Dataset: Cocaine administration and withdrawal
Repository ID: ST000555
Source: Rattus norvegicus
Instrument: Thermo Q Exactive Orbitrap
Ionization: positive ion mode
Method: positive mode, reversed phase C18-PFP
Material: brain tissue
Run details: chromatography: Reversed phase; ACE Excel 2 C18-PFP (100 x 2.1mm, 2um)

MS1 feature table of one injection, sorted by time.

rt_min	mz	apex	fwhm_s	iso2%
1.94	514.0	2.8e4	2	-
1.95	195.1	9.8e4	7	-
1.95	787.7	8.8e4	2	-
1.95	536.1	7.4e4	2	-
1.95	189.1	7.4e4	2	-
1.95	536.9	6.0e4	2	18
1.95	542.2	2.5e4	2	-
1.95	212.1	1.1e5	6	-
1.95	226.1	4.6e4	2	-
1.95	219.2	4.2e4	3	-
1.96	264.0	3.9e4	2	-
1.96	351.4	3.4e4	2	-
1.96	176.1	3.4e4	2	-
1.96	298.1	2.8e4	3	-
1.96	246.1	2.8e4	2	-
1.96	281.1	2.3e4	4	-
1.97	682.0	4.7e4	2	-
1.97	155.1	3.5e4	18	-
1.97	149.2	2.8e4	12	-
1.97	446.1	2.8e4	6	-
1.97	165.0	4.9e4	4	-
1.97	434.5	4.5e4	2	-
1.97	445.5	2.8e4	2	-
1.97	260.1	2.6e4	3	-
1.98	249.2	9.5e4	9	-
1.99	95.2	5.3e4	2	-
2.00	492.2	6.4e4	2	-
2.00	242.2	5.1e4	3	-
2.00	319.0	4.2e4	2	-
2.00	710.9	2.7e4	2	-
2.00	437.5	2.7e4	3	-
2.00	320.1	2.6e4	2	-
2.00	451.6	2.5e4	3	-
2.01	303.9	2.5e4	2	-
2.01	601.8	2.4e4	4	-
2.02	382.1	8.9e4	2	-
2.02	536.9	4.3e4	2	-
2.02	184.2	4.3e4	3	-
2.02	474.9	2.5e4	4	-
2.02	380.2	6.4e4	3	-
2.02	378.9	6.1e4	2	-
2.02	740.7	3.7e4	2	-
2.02	381.2	3.1e4	2	-
2.03	714.2	9.7e4	2	-
2.03	731.5	6.5e4	2	22
2.03	385.0	6.1e4	3	-
2.03	386.1	5.8e4	2	-
2.03	512.2	3.5e4	2	-
2.03	387.0	3.5e4	2	-
2.03	545.8	2.5e4	3	-
2.03	442.9	2.5e4	2	-
2.03	456.7	2.4e4	3	-
2.03	465.9	2.3e4	2	-
2.04	257.1	7.1e4	2	-
2.04	698.9	7.0e4	2	-
2.04	201.0	4.9e4	7	-
2.04	578.3	4.4e4	4	-
2.04	579.1	2.7e4	3	-
2.05	428.0	4.5e4	2	-
2.05	264.0	3.7e4	3	-
2.05	233.2	2.6e4	3	-
2.05	364.1	2.5e4	3	-
2.05	229.0	9.0e4	2	-
2.05	419.9	6.9e4	2	-
2.05	666.1	5.7e4	3	-
2.05	232.1	4.5e4	2	-
2.05	213.0	4.5e4	4	-
2.05	351.3	3.9e4	4	-
2.05	230.0	3.4e4	2	-
2.05	231.1	2.7e4	5	-
2.06	419.1	5.3e4	3	-
2.06	598.0	4.1e4	2	-
2.06	293.3	3.4e4	1	-
2.07	551.0	5.3e4	2	-
2.07	429.1	4.4e4	2	-
2.07	261.1	3.2e4	2	-
2.07	445.9	2.9e4	2	-
2.08	438.8	7.8e4	2	-
2.08	591.1	2.9e4	2	-
2.08	290.2	2.8e4	4	-
2.08	152.2	5.1e4	9	-
2.08	509.8	2.6e4	2	-
2.09	238.1	3.8e4	2	-
2.09	555.3	3.2e4	3	-
2.09	237.2	2.8e4	3	-
2.11	375.8	1.0e5	2	-
2.11	306.2	3.0e4	2	-
2.11	541.7	2.8e4	3	-
2.11	542.6	2.3e4	2	-
2.11	357.2	4.9e4	3	-
2.11	553.1	2.3e4	2	-
2.12	180.2	9.6e4	18	-
2.12	295.1	4.7e4	2	-
2.12	380.3	4.4e4	2	-
2.12	519.8	3.9e4	2	-
2.12	280.0	3.1e4	4	-
2.12	417.4	2.6e4	3	-
2.13	374.9	7.1e4	3	-
2.13	423.4	6.4e4	2	-
2.13	228.2	3.9e4	9	-
2.13	393.2	2.9e4	2	-
2.13	373.9	2.5e4	2	-
2.13	258.8	5.1e4	3	-
2.13	252.2	2.9e4	3	-
2.14	264.0	3.1e4	2	-
2.14	360.1	2.4e4	3	-
2.15	499.1	3.5e4	2	-
2.15	501.2	3.4e4	2	-
2.15	218.1	3.3e4	8	-
2.15	253.2	4.7e4	2	-
2.15	261.2	2.4e4	4	-
2.17	340.1	2.7e4	4	-
2.17	192.2	5.9e4	2	-
2.17	301.4	5.4e4	2	-
2.17	377.7	5.2e4	2	-
2.17	436.0	4.9e4	2	-
2.17	82.9	4.6e4	4	-
2.17	269.9	3.9e4	2	-
2.17	193.2	3.8e4	3	-
2.17	612.7	2.8e4	3	-
2.17	290.3	2.7e4	3	-
2.18	300.4	5.5e4	2	-
2.18	404.1	3.7e4	2	-
2.18	402.9	3.3e4	2	-
2.18	372.1	2.4e4	5	-
2.19	397.8	4.6e4	2	-
2.19	335.6	4.1e4	2	-
2.19	822.6	3.5e4	2	-
2.20	264.8	5.1e4	2	-
2.20	869.9	3.7e4	2	-
2.20	432.0	3.6e4	2	-
2.20	320.2	2.9e4	2	-
2.20	412.3	2.8e4	3	-
2.20	117.2	8.3e4	3	-
2.20	707.1	8.2e4	2	-
2.20	223.2	5.7e4	4	-
2.20	808.0	3.9e4	2	-
2.20	372.8	3.8e4	2	-
2.20	348.9	3.1e4	2	-
2.20	321.1	2.9e4	4	-
2.20	318.0	2.7e4	4	-
2.20	707.7	2.7e4	2	-
2.21	281.1	6.6e4	2	-
2.21	134.1	4.0e4	2	-
2.21	354.3	3.6e4	3	-
2.21	350.1	3.1e4	2	-
2.21	99.1	2.7e4	29	-
2.21	443.1	2.4e4	2	-
2.22	239.1	7.0e4	2	-
2.22	525.8	2.7e4	2	-
2.23	164.1	6.8e4	2	-
2.23	147.1	6.1e4	2	-
2.23	261.2	4.9e4	2	-
2.23	456.5	4.8e4	2	-
2.23	124.2	3.9e4	19	-
2.23	457.4	3.3e4	2	-
2.24	646.0	5.9e4	2	-
2.25	494.9	8.4e4	3	-
2.25	295.1	4.9e4	2	-
2.26	579.5	2.9e4	3	-
2.27	301.3	9.8e4	3	-
2.27	442.4	2.4e4	3	-
2.27	368.1	5.9e4	4	-
2.28	612.3	6.9e4	3	-
2.28	324.2	2.5e4	3	-
2.29	482.0	4.1e4	3	-
2.29	481.5	2.5e4	4	-
2.30	292.3	2.7e4	4	-
2.30	372.1	2.4e4	3	-
2.31	300.4	1.0e5	1	-
2.31	253.3	3.8e4	5	-
2.31	94.3	3.4e4	6	-
2.32	507.7	1.0e5	2	-
2.32	222.1	5.6e4	3	-
2.32	221.1	2.6e4	13	-
2.32	508.4	5.2e4	3	-
2.32	356.1	4.7e4	3	19
2.32	460.2	3.6e4	3	-
2.32	243.0	3.3e4	3	-
2.32	476.6	2.8e4	3	-
2.33	306.2	6.8e4	2	-
2.33	194.1	4.7e4	9	-
2.33	224.1	3.5e4	18	-
2.33	296.1	2.4e4	3	-
2.34	226.0	9.1e4	2	-
2.34	225.2	3.7e4	5	-
2.34	104.3	3.1e4	28	-
2.34	593.0	2.5e4	3	24
2.35	159.1	4.2e4	7	-
2.35	469.3	3.7e4	3	-
2.35	176.1	3.7e4	3	-
2.35	445.0	2.3e4	3	-
2.35	172.1	5.6e4	3	-
2.35	295.1	4.9e4	3	-
2.35	137.2	3.5e4	3	-
2.35	397.7	2.6e4	3	-
2.35	136.2	2.4e4	16	-
2.36	144.3	4.0e4	3	-
2.36	213.9	2.9e4	2	-
2.36	231.1	2.6e4	4	-
2.37	440.7	2.7e4	2	-
2.37	610.3	2.4e4	4	-
2.38	292.3	3.8e4	2	-
2.38	165.0	3.1e4	19	-
2.38	248.1	2.3e4	3	-
2.39	87.2	6.4e4	18	-
2.40	345.0	4.7e4	3	-
2.40	703.9	3.0e4	2	-
2.40	262.1	7.8e4	2	17
2.41	526.9	5.4e4	3	-
2.41	234.0	2.8e4	19	-
2.42	395.4	3.4e4	3	-
2.42	184.2	2.3e4	19	-
2.42	413.0	8.8e4	2	9
2.42	813.4	8.2e4	3	-
2.42	375.1	3.5e4	2	-
2.42	697.8	2.9e4	3	-
2.43	813.7	6.7e4	3	-
2.43	650.7	3.0e4	3	-
2.44	237.1	5.4e4	3	-
2.44	253.7	4.5e4	1	-
2.44	305.3	4.2e4	2	-
2.44	283.1	4.1e4	3	-
2.44	500.9	2.7e4	2	-
2.44	259.1	2.4e4	6	-
2.44	503.2	2.3e4	4	-
2.45	477.2	1.0e5	2	-
2.45	794.4	7.7e4	2	-
2.45	261.2	6.3e4	2	-
2.45	795.1	4.9e4	3	-
2.45	314.1	4.6e4	2	-
2.45	482.5	4.2e4	2	-
2.45	643.0	4.1e4	2	-
2.45	545.4	2.9e4	2	-
2.45	113.2	2.6e4	12	-
2.45	440.1	6.8e4	3	-
2.45	426.0	5.3e4	3	-
2.45	494.5	4.8e4	4	-
2.45	354.2	4.8e4	3	-
2.45	95.1	3.2e4	4	-
2.46	495.1	5.3e4	2	18
2.46	659.7	3.1e4	2	-
2.47	571.5	6.6e4	3	-
2.47	228.2	6.2e4	19	-
2.47	218.1	5.3e4	3	-
2.47	370.4	3.7e4	3	-
2.47	761.4	2.7e4	1	-
2.48	653.0	6.8e4	2	-
2.48	457.3	4.2e4	2	-
2.48	307.1	3.3e4	2	-
2.49	487.2	4.3e4	2	-
2.49	80.3	3.0e4	19	-
2.49	330.0	2.5e4	8	-
2.49	458.1	2.4e4	4	-
2.50	199.0	6.2e4	20	-
2.50	213.9	4.8e4	2	-
2.50	179.2	4.7e4	3	-
2.50	143.2	3.4e4	20	-
2.50	402.4	2.9e4	5	-
2.50	486.3	2.7e4	3	-
2.50	219.1	2.3e4	22	-
2.51	598.2	5.9e4	2	-
2.51	92.5	2.7e4	3	-
2.51	398.3	3.4e4	6	-
2.52	361.2	9.3e4	2	-
2.52	414.1	8.0e4	3	-
2.52	365.9	6.7e4	2	-
2.52	249.2	6.4e4	3	-
2.52	449.6	4.9e4	4	-
2.52	192.2	4.2e4	3	-
2.52	229.1	3.9e4	3	-
2.52	301.0	3.5e4	3	-
2.52	437.1	3.2e4	2	-
2.52	609.2	2.9e4	2	-
2.52	681.1	2.7e4	2	-
2.52	636.9	2.6e4	2	-
2.52	797.4	2.5e4	3	-
2.52	284.0	2.5e4	3	-
2.53	432.9	8.5e4	2	-
2.53	552.5	6.9e4	2	-
2.53	356.2	6.7e4	2	-
2.53	558.6	5.9e4	2	-
2.53	571.7	5.9e4	3	-
2.53	648.3	5.8e4	3	-
2.53	442.4	5.5e4	2	-
2.53	357.2	5.5e4	2	-
2.53	439.8	5.3e4	1	-
2.53	446.4	5.1e4	3	-
2.53	452.0	4.3e4	2	-
2.53	445.8	4.2e4	4	-
2.53	535.4	4.1e4	4	-
2.53	593.6	4.0e4	2	-
2.53	444.9	3.9e4	4	-
2.53	438.9	3.9e4	2	-
2.53	440.8	3.7e4	2	-
2.53	556.6	3.7e4	2	-
2.53	516.8	3.7e4	2	-
2.53	581.1	3.6e4	4	-
2.53	442.0	3.6e4	4	-
2.53	381.1	3.4e4	3	-
2.53	389.1	3.3e4	2	-
2.53	272.1	3.2e4	3	-
2.53	671.5	3.1e4	3	-
2.53	538.4	2.7e4	4	-
2.53	774.4	2.6e4	5	-
2.53	286.1	2.6e4	6	-
2.53	334.1	2.4e4	3	-
2.53	528.0	2.4e4	3	-
2.54	363.3	8.4e4	3	-
2.54	575.9	7.8e4	3	-
2.54	582.9	7.5e4	2	-
2.54	597.6	7.5e4	3	-
2.54	723.9	5.7e4	2	-
2.54	579.1	4.2e4	2	-
2.54	564.7	3.9e4	2	-
2.54	584.9	3.7e4	4	-
2.54	587.7	3.1e4	3	-
2.54	534.3	2.7e4	3	-
2.55	577.0	8.0e4	3	-
2.55	390.1	7.5e4	4	-
2.55	596.7	7.0e4	3	-
2.55	350.8	5.4e4	3	-
2.55	374.0	4.1e4	3	-
2.55	543.9	3.8e4	3	-
2.55	285.2	3.5e4	4	-
2.55	545.1	3.4e4	2	-
2.55	652.0	3.3e4	3	-
2.55	602.8	3.0e4	3	-
2.55	685.4	2.9e4	4	-
2.55	549.0	2.9e4	3	-
2.55	406.0	2.7e4	3	-
2.55	261.2	1.0e5	2	-
2.55	167.2	8.4e4	3	-
2.55	444.4	7.5e4	2	-
2.55	596.2	7.4e4	2	-
2.55	728.0	5.0e4	2	-
2.55	599.6	4.9e4	4	-
2.55	601.8	4.6e4	2	-
2.55	592.9	4.3e4	2	-
2.55	758.2	3.8e4	3	-
2.55	194.6	3.3e4	2	-
2.55	768.9	2.7e4	3	-
2.55	230.1	2.4e4	9	-
2.55	684.4	2.4e4	4	-
2.56	384.8	9.0e4	4	-
2.56	590.9	8.1e4	2	-
2.56	302.0	6.8e4	3	-
2.56	245.0	5.6e4	3	-
2.56	217.1	5.5e4	8	-
2.56	622.8	5.4e4	2	-
2.56	110.2	5.2e4	3	-
2.56	592.2	5.1e4	3	-
2.56	384.1	4.9e4	2	-
2.56	618.1	3.9e4	3	-
2.56	616.8	3.6e4	2	-
2.56	287.0	3.6e4	4	-
2.56	817.9	3.4e4	3	-
2.56	319.1	3.2e4	3	-
2.56	216.2	3.0e4	5	-
2.56	456.1	2.9e4	3	-
2.56	655.5	2.6e4	3	-
2.56	431.1	2.6e4	3	-
2.56	322.1	2.4e4	3	-
2.56	769.9	2.4e4	4	-
2.56	422.2	2.4e4	3	-
2.57	400.8	7.1e4	3	-
2.57	605.1	3.1e4	2	-
2.57	413.1	3.1e4	2	-
2.57	291.3	2.8e4	3	-
2.57	698.4	2.6e4	3	-
2.57	629.3	2.5e4	3	-
2.57	423.1	2.5e4	3	-
2.57	604.2	2.4e4	3	-
2.57	316.0	5.7e4	3	-
2.57	612.1	3.8e4	3	-
2.57	541.6	3.6e4	2	-
2.57	707.5	3.0e4	3	-
2.57	317.0	2.6e4	2	-
2.57	701.1	2.6e4	3	-
2.58	585.6	8.7e4	3	-
2.58	531.6	6.0e4	3	-
2.58	481.1	4.4e4	2	-
2.58	720.7	3.3e4	3	-
2.58	318.2	2.6e4	3	-
2.59	710.9	8.3e4	2	-
2.59	566.6	6.2e4	3	-
2.59	158.2	5.1e4	3	-
2.59	162.1	3.6e4	7	-
2.59	173.1	3.2e4	7	-
2.59	599.9	2.4e4	2	-
2.59	947.3	5.1e4	2	-
2.59	399.3	4.5e4	3	-
2.59	908.5	3.4e4	6	-
2.59	764.3	2.6e4	3	-
2.60	755.4	6.0e4	3	-
2.60	312.3	5.6e4	2	-
2.60	956.4	3.4e4	3	-
2.60	663.4	3.4e4	2	-
2.60	485.9	3.2e4	3	-
2.60	192.2	2.4e4	6	-
